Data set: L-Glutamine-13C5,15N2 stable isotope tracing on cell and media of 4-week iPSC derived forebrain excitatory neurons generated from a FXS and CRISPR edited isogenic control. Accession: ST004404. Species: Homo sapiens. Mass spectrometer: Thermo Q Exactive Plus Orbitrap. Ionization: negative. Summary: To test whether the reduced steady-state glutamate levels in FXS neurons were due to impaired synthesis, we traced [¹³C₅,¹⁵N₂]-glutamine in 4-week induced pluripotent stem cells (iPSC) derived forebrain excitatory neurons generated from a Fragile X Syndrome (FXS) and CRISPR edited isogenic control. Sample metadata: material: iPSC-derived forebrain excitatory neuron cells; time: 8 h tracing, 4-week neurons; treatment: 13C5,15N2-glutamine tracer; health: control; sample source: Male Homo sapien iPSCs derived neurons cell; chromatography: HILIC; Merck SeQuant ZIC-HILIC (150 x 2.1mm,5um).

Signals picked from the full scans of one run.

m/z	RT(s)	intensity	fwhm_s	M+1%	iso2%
96.959	647	4.8e7	10	0	4
194.927	647	1.1e7	10	-	-
216.909	647	2.1e6	13	-	-
196.923	647	9.9e5	10	-	-
114.055	649	2.0e6	109	-	-
174.937	649	1.8e6	13	-	-
91.029	649	1.2e6	6	-	-
336.859	649	5.7e5	11	-	-
191.019	653	1.1e6	7	10	-
252.915	653	7.1e5	5	-	-
136.051	656	7.3e5	7	-	-
307.151	659	2.9e6	19	15	2
94.979	660	4.8e6	6	-	-
132.056	660	1.8e6	75	-	-
91.029	660	1.2e6	16	6	-
136.051	660	8.2e5	16	-	-
91.029	671	1.1e6	6	-	-
94.979	672	5.0e6	7	-	-
136.051	678	5.0e5	6	-	-
94.979	685	5.4e6	16	-	-
136.051	689	7.0e5	28	-	-
91.029	694	1.0e6	6	-	-
94.979	697	4.8e6	6	-	-
91.029	707	1.0e6	15	-	-
240.871	707	7.0e5	34	-	-
238.870	708	5.1e5	32	-	-
136.051	716	5.3e5	19	-	-
94.979	717	5.0e6	7	-	-
94.979	726	4.9e6	9	-	-
94.979	739	5.4e6	10	-	-
136.051	740	4.8e5	10	-	-
94.979	743	5.2e6	4	-	-
395.251	746	4.9e5	17	20	-
76.969	750	7.1e5	126	-	-
91.029	752	1.1e6	42	-	-
293.176	752	8.9e5	98	-	-
145.097	753	3.0e7	17	7	-
136.051	753	7.1e5	17	-	-
185.090	753	6.2e5	23	-	-
154.061	755	1.0e6	66	-	-
319.064	755	8.5e5	22	-	-
237.124	755	5.6e5	92	-	-
313.186	755	1.1e6	24	15	1
126.055	759	5.6e5	43	-	-
116.927	768	1.7e6	17	-	-
194.905	769	1.5e6	16	-	-
132.056	772	2.5e6	14	-	-
173.104	785	1.6e7	23	7	-
131.082	785	3.9e6	22	5	-
369.198	785	2.3e6	18	-	-
307.152	785	8.4e5	23	-	-
106.040	788	9.7e6	10	-	-
195.086	791	1.0e6	32	-	-
187.062	796	6.5e5	68	-	-
106.040	798	1.0e7	20	-	-
107.035	798	5.7e6	49	-	-
91.029	798	1.8e6	66	-	-
136.051	798	1.2e6	20	8	-
172.957	799	2.2e6	288	-	-
94.979	801	5.0e6	20	-	-
154.946	804	7.1e5	287	-	-
112.936	806	8.1e5	12	-	-
136.051	808	1.1e6	12	-	-
94.979	815	5.1e6	14	-	-
94.979	819	5.2e6	14	-	-
106.040	825	9.2e6	14	-	-
106.040	835	1.0e7	9	-	-
94.979	835	5.4e6	43	-	-
106.040	846	9.1e6	6	-	-
107.035	847	5.1e6	22	-	-
91.029	847	1.8e6	17	-	-
136.051	847	1.4e6	39	-	-
91.029	862	1.0e6	6	-	-
94.979	883	4.9e6	7	-	-
136.051	885	1.0e6	26	-	-
94.979	893	4.9e6	7	-	-
106.040	906	8.6e6	19	-	-
91.029	906	1.7e6	52	-	-
91.029	937	3.4e6	20	-	-
117.020	937	7.0e5	10	-	-
134.046	937	5.0e5	26	-	-
94.003	944	8.7e5	23	-	-
134.046	944	5.4e5	10	-	-
130.040	948	2.2e6	60	-	-
119.024	948	1.5e6	60	-	-
172.062	948	1.1e6	60	-	-
117.020	948	7.9e5	50	-	-
158.035	948	6.5e5	60	-	-
177.041	948	5.3e5	50	-	-
106.040	950	2.0e7	10	-	-
109.039	950	6.9e6	49	-	-
131.035	950	4.0e6	60	7	-
134.035	950	3.0e6	40	-	-
159.067	950	2.1e6	60	-	-
90.008	950	1.8e6	60	-	-
93.008	950	1.7e6	60	-	-
216.089	950	8.5e5	58	-	-
120.019	950	8.0e5	60	-	-
147.030	950	6.8e5	59	-	-
174.066	950	6.3e5	49	-	-
89.013	950	5.4e5	59	-	-
108.038	950	5.4e5	50	-	-
210.078	950	5.3e5	52	-	-
76.987	957	5.1e5	9	-	-
134.046	958	5.2e5	12	-	-
116.927	968	3.2e6	20	-	-
134.046	970	5.1e5	7	-	-
106.040	974	1.9e7	6	-	-
191.057	974	7.1e5	60	-	-
134.046	980	5.2e5	10	-	-
194.905	981	2.9e6	30	-	-
195.905	983	5.2e5	29	-	-
106.040	984	2.2e7	9	-	-
134.046	987	5.7e5	6	-	-
76.987	987	5.2e5	17	-	-
